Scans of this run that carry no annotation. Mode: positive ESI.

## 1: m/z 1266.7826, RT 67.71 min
325.1726:100 1249.2787:55 561.4854:55 533.4741:54 1207.2526:54 663.3329:51 1015.8514:48 807.6173:45 353.3061:45 587.5143:43

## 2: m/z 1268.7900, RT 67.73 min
1251.3400:100 1017.8115:96 1250.3909:77 1209.2758:74 351.4366:68 1095.9559:62 682.5371:59 665.5460:54 443.4862:54 939.8584:54

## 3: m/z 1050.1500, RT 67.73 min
525.5793:100 524.5759:51 526.5827:50

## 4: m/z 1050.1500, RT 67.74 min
525.6392:100 524.6782:51 526.6267:51

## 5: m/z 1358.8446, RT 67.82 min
325.2280:100 533.4259:84 561.5258:71 1107.6917:62 429.3940:58 353.3223:44 587.3900:39 665.6522:35 483.3271:33 873.6971:33

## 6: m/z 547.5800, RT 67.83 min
529.6295:100 530.6389:100 474.5020:22 393.4806:14 520.7340:13 151.1916:13 193.1929:12 379.4346:11 123.1148:10 435.4420:10

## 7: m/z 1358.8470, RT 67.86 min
326.2145:100 1343.2122:79 379.3134:69 430.3233:58 874.6685:47 325.2644:47 1108.8585:45 429.3390:45 525.3486:43 380.4026:41

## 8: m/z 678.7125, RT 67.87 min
660.8207:100 661.7755:37 643.7543:4

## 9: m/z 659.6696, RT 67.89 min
641.6843:100 623.7315:12 601.6490:10 365.3642:9 379.4367:9 435.4920:9 323.3228:9 393.3109:9 642.5738:8 421.4323:8

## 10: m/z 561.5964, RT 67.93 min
543.6750:100 477.5740:17 393.4711:14 379.4463:14 365.4473:14 491.6795:14 449.5031:13 337.4029:13 544.6370:12 463.5467:11

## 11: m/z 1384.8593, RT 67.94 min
1368.0063:100 1326.3494:66 471.2860:46 1049.2847:44 799.7401:41 862.2003:41 1357.6809:35 1121.7151:34 955.7634:32 325.0956:30

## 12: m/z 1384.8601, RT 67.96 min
1366.3671:100 1367.4021:93 1324.5026:57 1349.5648:36 797.1389:34 1339.5225:34 533.4886:32 1323.8353:30 743.9164:28 897.9869:28

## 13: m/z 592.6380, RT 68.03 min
574.6980:100 338.4075:33 562.6791:30 575.6768:29 282.3250:29 284.3448:28

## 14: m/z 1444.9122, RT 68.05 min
871.5880:100 1426.3845:89 1427.2637:86 1360.1508:85 868.4647:77 1387.2783:77 1384.6616:69 1382.3424:68 870.7268:63 820.7927:60

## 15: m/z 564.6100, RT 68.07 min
546.7141:100 547.6000:53 298.3395:37 296.3139:35 308.3260:13 545.6875:11 270.3385:8 520.7131:8 324.3627:6 536.7575:6

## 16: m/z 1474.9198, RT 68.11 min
899.7722:100 1391.0828:66 901.5919:63 872.6633:45 1457.7900:44 875.6071:35 874.8153:31 881.6658:29 1425.3905:28 532.5709:23

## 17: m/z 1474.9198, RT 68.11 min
900.6951:100 871.6639:97 899.5565:81 872.6458:53 1379.7711:45 854.4669:44 745.7633:38 853.3961:35 881.6324:33 605.6879:33

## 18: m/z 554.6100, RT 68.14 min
554.6102:100 535.8129:34 536.8041:4

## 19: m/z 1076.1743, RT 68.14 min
552.6070:100 524.5762:97 538.5914:22 296.3306:6

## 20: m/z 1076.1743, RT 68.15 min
552.6656:100 524.6274:93 538.6494:19 553.4131:5 525.5884:4 551.8505:3

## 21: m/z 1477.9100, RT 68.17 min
903.6832:100 875.6257:92 877.5981:83 603.6556:55 575.6627:53 849.5896:41 601.6517:34 1392.9338:21 1460.4227:18 891.4694:16

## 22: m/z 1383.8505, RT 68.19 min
1366.2791:100 1323.5664:71 1324.4297:36 781.6394:34 1339.3992:32 1349.3988:32 780.7820:30 1263.1570:30 1310.4496:29 1114.7854:29

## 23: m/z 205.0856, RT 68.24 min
149.0854:100 177.1802:23 188.0382:19 187.0845:19 123.0111:13 164.0143:10 163.0963:9 195.0633:5 84.1083:5 149.8649:5

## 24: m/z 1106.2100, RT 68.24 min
553.6099:100 552.6068:52 554.6132:49 296.3305:21 297.3340:16 535.5989:6

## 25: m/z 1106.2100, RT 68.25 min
553.6964:100 552.7974:53 554.6060:50

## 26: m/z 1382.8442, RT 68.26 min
1365.4629:100 1364.6290:67 1176.4026:29 1340.4542:29 1234.9567:28 1309.3945:25 1323.3390:25 1173.1920:20 778.8074:19 1269.3441:18

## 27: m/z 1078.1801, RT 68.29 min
553.6105:100 525.5798:96 554.6138:52 524.5765:50 526.5831:45 552.6072:45 296.3306:5 490.3075:4 297.3342:4 491.3105:3

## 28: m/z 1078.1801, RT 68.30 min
553.7225:100 525.7035:91 524.7274:53 552.7236:52 554.6945:52 526.6799:41 490.4037:4 491.4282:4

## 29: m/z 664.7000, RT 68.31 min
496.2682:100 552.3308:49 495.2644:41 646.6819:20 440.2056:15 551.3268:12 439.2020:10 608.3941:9 324.3250:5 95.0854:5

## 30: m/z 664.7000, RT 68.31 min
608.4481:100 629.7028:52 646.7508:25 647.6967:23 552.3868:17 607.4200:12 611.7070:7 551.3406:4 628.9854:4

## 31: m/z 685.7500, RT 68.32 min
554.6135:100 553.6100:40 132.1381:18 133.1413:6 552.6088:5 359.0279:5 360.0281:5 356.0692:4 430.0880:4 355.0699:3

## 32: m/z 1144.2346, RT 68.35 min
532.4644:100 592.8206:48 490.3888:37 533.4444:27 1126.1918:26 552.7607:22 750.8579:9 891.8177:9 606.8101:7 518.3842:7

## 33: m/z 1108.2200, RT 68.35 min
554.6136:100 555.6174:68 553.6104:65 556.6196:15 552.6066:15 297.3336:4 296.3309:3

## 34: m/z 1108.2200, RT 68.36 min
554.7086:100 555.7081:71 553.7367:68 556.6740:18 552.7419:15

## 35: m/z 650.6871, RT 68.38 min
592.7180:100 632.7288:99 323.3390:35 295.2900:32 633.7490:20 615.6799:8 356.4202:7 328.3272:6 351.4357:6 326.3049:5

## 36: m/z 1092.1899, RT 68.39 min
553.6105:100 539.5950:99 538.5916:53 554.6137:52 552.6071:50 540.5981:49 296.3308:32 297.3341:23 282.3152:11 504.3235:9

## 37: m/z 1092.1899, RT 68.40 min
553.6625:100 539.6539:90 552.7041:53 538.6653:52 554.6371:47 540.6434:43 504.4102:8 505.3767:6

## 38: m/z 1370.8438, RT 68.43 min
325.1838:100 665.6031:45 1198.5123:42 770.7720:41 533.4519:41 666.5328:40 351.3053:37 1354.3683:36 1120.9318:34 455.2992:34

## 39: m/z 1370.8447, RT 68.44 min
325.2166:100 1041.7310:95 429.3202:82 533.3785:69 795.6421:61 455.3335:57 1311.4243:56 665.5418:51 1119.7947:50 441.3667:46

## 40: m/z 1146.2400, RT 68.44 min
594.6843:100 552.6879:49 532.4911:43 533.3966:33 1146.2278:18 1128.2584:6 622.8503:5 518.3058:4 490.3945:3 434.4975:3

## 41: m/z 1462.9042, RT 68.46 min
429.2191:100 533.3875:80 325.2321:56 430.3366:56 665.4355:49 1211.8978:41 534.3523:41 455.3578:40 1212.7998:37 1290.9807:37

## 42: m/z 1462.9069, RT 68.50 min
429.2524:100 1211.8762:86 325.1539:70 533.3705:54 637.5938:49 1444.5114:48 457.4038:47 665.5938:47 977.6801:39 379.2474:37

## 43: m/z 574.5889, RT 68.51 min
574.5867:100 321.2996:39 322.3074:8 306.3151:7 559.5640:3 121.1008:1

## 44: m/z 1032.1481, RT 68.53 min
1014.0267:100 1015.0894:59 972.0688:26 973.1688:12 956.4409:11 480.5602:9 997.1635:9 896.7975:9 947.6783:8 552.7202:8

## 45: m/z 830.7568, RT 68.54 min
812.8766:100 548.6321:46 813.7404:19 770.8982:15 522.6345:14 575.6877:10 559.6919:8 184.0446:8 794.7993:7 573.5854:7

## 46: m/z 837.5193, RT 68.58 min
463.5251:100 445.5164:65 820.2247:24 339.9945:15 778.7002:13 777.7062:7 502.5666:7 264.3019:6 781.7230:6 818.9357:5

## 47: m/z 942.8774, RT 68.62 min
924.8972:100 925.8917:46 883.0059:29 907.9460:21 883.9895:11 885.0363:11 601.6102:10 619.7305:8 906.9603:7 882.0248:6

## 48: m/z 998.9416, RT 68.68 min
981.0382:100 939.1780:24 941.0979:19 939.9988:14 952.9021:12 746.7366:12 955.2705:12 982.0553:11 811.9434:7 563.4853:7

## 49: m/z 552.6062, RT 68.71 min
534.7019:100 296.3387:61 535.6957:43 297.2857:11

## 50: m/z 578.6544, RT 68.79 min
560.6132:100 324.3618:79 294.3154:66 322.3465:26 296.3307:26 268.2998:26

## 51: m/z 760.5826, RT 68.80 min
184.0473:100 742.8401:33 741.8374:11 743.6884:8 184.7769:4 505.3803:3

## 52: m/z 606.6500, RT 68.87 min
340.3719:100 284.3396:83 588.7029:8 312.3522:6 341.1307:5 356.4297:4 300.3510:3 589.7097:3

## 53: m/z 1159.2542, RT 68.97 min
606.8992:100 607.7596:97 574.5652:90 552.6149:49 553.7400:44 1141.1886:22 532.4915:14 575.4799:12 546.5207:7 476.5825:7

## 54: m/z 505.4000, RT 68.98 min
487.5019:100 447.4969:9 488.5226:9 281.1396:8 193.1349:7 417.2487:5 283.2335:5 496.7172:5 446.4255:4 449.3719:4

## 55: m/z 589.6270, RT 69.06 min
571.6433:100 421.5077:16 572.6299:12 463.5055:12 505.6953:12 407.4654:12 393.3999:12 519.6246:11 477.5609:11 533.6890:11

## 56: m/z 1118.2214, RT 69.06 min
566.6226:100 552.6066:97 296.3302:22 300.3249:12 534.5979:6 310.3460:5 282.3143:5 352.3928:3 548.6125:3

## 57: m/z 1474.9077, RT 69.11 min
325.2303:100 691.6652:94 1224.9116:94 900.6316:88 429.3918:85 1458.6428:85 483.5122:76 781.4965:75 534.4778:71 351.2913:70

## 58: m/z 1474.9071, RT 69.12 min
429.3562:100 1223.9269:69 871.7157:69 884.8755:60 561.4335:59 483.3335:52 353.2744:52 1003.6813:52 351.2300:48 415.2363:47

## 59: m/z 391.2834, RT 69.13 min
279.1595:100 148.9934:90 113.0913:33 167.0342:20 261.1011:18 373.3759:6 278.1846:3

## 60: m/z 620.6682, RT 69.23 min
340.4102:100 602.7412:86 284.3130:77 603.7480:71 590.7244:70 354.4042:19 312.3681:18 592.8061:15 352.4282:12

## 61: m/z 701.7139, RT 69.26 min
683.8067:100 684.7464:11 665.7719:11 407.4394:9 643.7287:9 351.3595:8 323.3090:8 365.3795:7 309.3373:7 379.3849:7

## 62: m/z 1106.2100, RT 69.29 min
553.6100:100 554.6134:50 552.6068:49

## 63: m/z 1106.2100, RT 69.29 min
553.6930:100 552.7371:53 554.6791:49

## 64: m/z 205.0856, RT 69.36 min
149.0153:100 187.2007:21 164.0557:18 188.1069:16 109.0765:9 121.0633:8 123.1021:8 144.1606:6 135.1714:6 159.1004:6

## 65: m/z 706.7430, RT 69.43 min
671.7638:100 689.7765:39 688.8367:33 653.7843:12

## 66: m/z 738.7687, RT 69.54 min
720.7639:100 607.8178:28 721.6544:19 703.6884:15 706.7810:12 673.8838:12 650.6583:8 662.4951:7 678.6774:7 521.6566:7

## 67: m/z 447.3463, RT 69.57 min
289.1430:100 141.0813:58 307.1952:26 85.0835:18 99.1192:13 148.9710:6 429.3226:4 431.1306:4

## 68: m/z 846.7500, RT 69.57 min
575.6097:100 547.5785:63 829.8518:27 577.5945:13 576.5737:11 603.6414:5 574.7435:3

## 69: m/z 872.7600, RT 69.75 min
575.5989:100 573.6167:93 855.8225:87 601.6143:80 603.6321:26 837.8978:11 547.5950:9 602.6110:8 549.5938:7 574.6240:4

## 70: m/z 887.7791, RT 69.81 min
870.0461:100 870.9720:38 827.8518:26 869.0226:18 851.9536:15 829.7715:9 588.6640:8 605.6488:6 845.9402:6 590.5491:6

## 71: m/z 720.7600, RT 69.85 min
184.0728:100 702.7535:13 396.4209:7 298.3112:7 123.1165:6 595.3320:6 299.3170:6 664.1352:6 595.4737:6 95.9335:6

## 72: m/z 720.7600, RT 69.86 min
703.8077:100 703.0040:39 685.8007:26 702.2247:14 311.2222:7 283.2062:6 339.4153:6 367.3191:6 269.3134:6 595.4075:5

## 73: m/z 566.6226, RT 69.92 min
548.7103:100 549.7162:56 310.3770:12 296.3577:10 254.2925:10 282.3393:8

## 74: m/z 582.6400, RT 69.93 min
563.8673:100 564.8966:9

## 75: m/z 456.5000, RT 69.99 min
301.3289:100 302.3318:85 300.3250:27 283.3165:4

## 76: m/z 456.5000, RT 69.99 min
302.3777:100 438.4711:3

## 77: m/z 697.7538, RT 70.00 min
580.6385:100 566.6232:18 552.6071:10 118.1225:8 296.3306:6 324.3618:5 562.6278:5 146.1537:4 132.1381:3 352.3932:3

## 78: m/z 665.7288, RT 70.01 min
665.7367:100 553.3341:7 497.2711:7 496.2673:4 171.1166:4 646.7206:4 300.3253:3 609.3958:2 301.3296:2 552.3325:2

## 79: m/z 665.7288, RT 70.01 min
609.4504:100 647.7218:29 648.6713:21 608.3911:19 630.6096:19 646.8340:15 553.4786:11 383.4435:6 619.8604:6 552.3730:5

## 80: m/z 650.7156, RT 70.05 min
633.7368:100 323.3538:35 295.3046:33 632.8202:29 370.3709:12 328.3554:7 300.3438:4 326.3999:4 153.1613:3 631.5106:3

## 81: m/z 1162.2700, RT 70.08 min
581.6411:100 580.6381:49 582.6447:49

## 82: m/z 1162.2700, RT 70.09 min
581.7291:100 580.7828:51 582.6942:51

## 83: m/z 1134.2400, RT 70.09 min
581.6411:100 553.6102:94 582.6453:48 580.6379:48 552.6069:48 554.6138:45 296.3304:6

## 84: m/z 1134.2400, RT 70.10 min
581.7758:100 553.7350:90 582.7568:50 554.7118:48 580.7715:47 552.7396:47 583.3915:3 555.4445:3

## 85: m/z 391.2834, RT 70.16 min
279.1345:100 148.9806:98 113.0716:35 166.9470:22 261.2296:14 373.3073:8

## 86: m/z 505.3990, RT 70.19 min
487.4745:100 445.2830:16 421.4917:16 488.3258:13 151.0826:11 193.2120:9 283.1280:9 447.4232:7 253.1378:7 309.3231:7

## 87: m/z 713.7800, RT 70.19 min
582.6446:100 581.6404:35 132.1379:17 133.1412:5 580.6402:4

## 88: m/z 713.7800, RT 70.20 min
582.7247:100 581.8182:70 580.8810:12 583.5399:5

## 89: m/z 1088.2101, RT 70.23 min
1070.1776:100 1071.1340:76 1057.9358:39 1030.0310:29 1058.8453:27 1028.3636:24 1043.1096:24 1040.9955:22 1011.9998:22 1052.4161:21

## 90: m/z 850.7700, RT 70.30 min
551.5839:100 550.5991:100 605.6444:46 833.8864:38 577.6317:38 549.5957:31 604.6519:31 579.6458:31 578.6328:27 576.6184:24

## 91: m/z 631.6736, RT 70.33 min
613.6736:100 519.5787:13 477.5378:11 491.5760:11 151.0468:10 449.5062:10 421.4960:9 379.4480:9 547.6990:9 561.7592:8

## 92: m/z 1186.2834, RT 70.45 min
606.6531:100 580.6381:92 352.3925:11 296.3306:7 588.6450:7 324.3612:7 294.3147:6 562.6263:6

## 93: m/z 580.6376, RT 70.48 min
562.7358:100 563.7563:57 324.4023:22 296.3488:15 268.3188:8 297.3689:5

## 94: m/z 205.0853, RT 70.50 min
148.9851:100 187.1608:38 149.8336:18 123.1626:8 145.1014:6 130.1547:5 170.0867:4 144.1687:3 177.1220:3

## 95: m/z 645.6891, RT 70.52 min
627.7409:100 589.6833:18 533.6541:15 561.6517:15 449.5390:13 435.5074:13 463.5588:13 505.6151:13 477.5357:12 547.6408:12

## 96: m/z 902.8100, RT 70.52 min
603.5253:100 602.5217:81 605.5402:45 95.0854:40 604.5370:40 109.1011:27 601.5184:22 265.2522:21 121.1010:21 135.1166:19

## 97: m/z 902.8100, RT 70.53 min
603.6378:100 602.6715:92 885.8840:90 605.6187:50 604.6455:49 601.6842:26 631.6729:14 576.6332:14 577.6158:12 867.9003:12

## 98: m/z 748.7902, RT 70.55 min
713.8214:100 731.8582:39 730.8567:22 695.8553:10 674.9574:4

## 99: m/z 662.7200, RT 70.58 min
340.4209:100 284.3334:69 645.7653:40 644.8716:31 607.3960:29 356.4215:11 551.4524:7 627.8218:4 326.3539:3

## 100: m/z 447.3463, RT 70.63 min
289.0829:100 141.0951:77 307.1786:31 85.0698:20 99.0821:19 148.9725:6 429.4543:4 431.1680:4

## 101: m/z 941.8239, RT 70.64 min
924.0170:100 925.0216:62 923.0226:23 881.7299:18 883.9658:12 896.0380:10 642.6794:10 882.8253:8 906.1340:7 659.7617:6

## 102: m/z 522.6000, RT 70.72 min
504.5227:100 505.3886:57

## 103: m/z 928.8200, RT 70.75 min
911.9183:100 629.6346:39 628.6438:31 603.6231:18 630.6588:16 631.6498:16 911.1707:15 604.6198:14 605.6262:13 602.6236:13

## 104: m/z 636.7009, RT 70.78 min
300.3471:100 618.8281:96 356.4179:92 352.4297:20 296.3373:19 619.8699:17 338.4017:15 328.3938:12 282.3285:11 604.7789:9

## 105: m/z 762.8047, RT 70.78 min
184.0730:100 185.0768:17 186.0774:8 124.9997:5

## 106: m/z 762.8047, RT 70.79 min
745.8441:100 744.9086:79 727.8629:34 184.0428:22 702.7665:8 185.1212:7 507.4981:7 709.9604:5 727.2035:5 743.6658:5

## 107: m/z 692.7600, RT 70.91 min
675.8256:100 675.0219:37 370.3704:8 674.2063:6 646.8459:4 153.1567:4 286.2675:4

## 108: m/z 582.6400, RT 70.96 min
563.8309:100 564.7933:18

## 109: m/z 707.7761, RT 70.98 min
369.3548:100 383.3884:90 439.4278:88 425.4419:76 690.8018:49 689.8591:48 688.9618:21 384.3839:16 440.3810:11 647.6840:10

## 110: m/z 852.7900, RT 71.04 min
579.5835:100 578.6231:80 553.6051:58 552.6324:56 577.6945:23 551.6211:22 835.8729:16 550.6292:6 607.6251:5 606.7079:4

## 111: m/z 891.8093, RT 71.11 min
874.8859:100 592.5800:80 591.6138:69 874.0107:63 590.6754:45 604.6741:37 605.6837:33 553.6521:28 606.6322:24 603.7230:22

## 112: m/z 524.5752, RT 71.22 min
296.3669:100 268.3074:83 507.6012:79 244.2481:29 272.2473:18 310.3554:15

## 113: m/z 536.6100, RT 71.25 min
536.6119:100 299.0613:2 415.0359:1 281.0507:1 149.0447:1

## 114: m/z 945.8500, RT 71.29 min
928.0421:100 663.6661:62 929.0461:52 603.6078:35 885.9543:33 927.1847:31 911.0734:21 664.7030:18 645.7341:15 662.9164:13

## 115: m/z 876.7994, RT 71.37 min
577.5719:100 603.6179:44 605.6228:16 575.5990:14 859.8773:13 551.5986:5 579.5905:5 578.2928:4

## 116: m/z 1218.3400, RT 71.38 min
609.6729:100 608.6690:51 610.6764:48

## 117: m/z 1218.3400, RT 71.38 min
609.7549:100 608.7852:52 610.7440:51

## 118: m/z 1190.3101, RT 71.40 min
609.6738:100 581.6420:96 610.6772:55 580.6391:55 608.6699:49 582.6461:45 296.3318:3

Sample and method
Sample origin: Homo sapiens
MS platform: LTQ Orbitrap Velos
Preparation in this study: MPLEx chloroform/methanol extraction of cells; lipid (organic) phase dried and analysed by reversed-phase LC-MS/MS on LTQ Orbitrap Velos, positive mode, HSS T3 column.
Run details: material: primary human airway epithelial cells; extract: MPLEx chloroform/methanol, lipid phase; time: 48 h; method: lipidomics, positive mode, LC-MS/MS, LTQ Orbitrap Velos; treatment: mock infection
Project: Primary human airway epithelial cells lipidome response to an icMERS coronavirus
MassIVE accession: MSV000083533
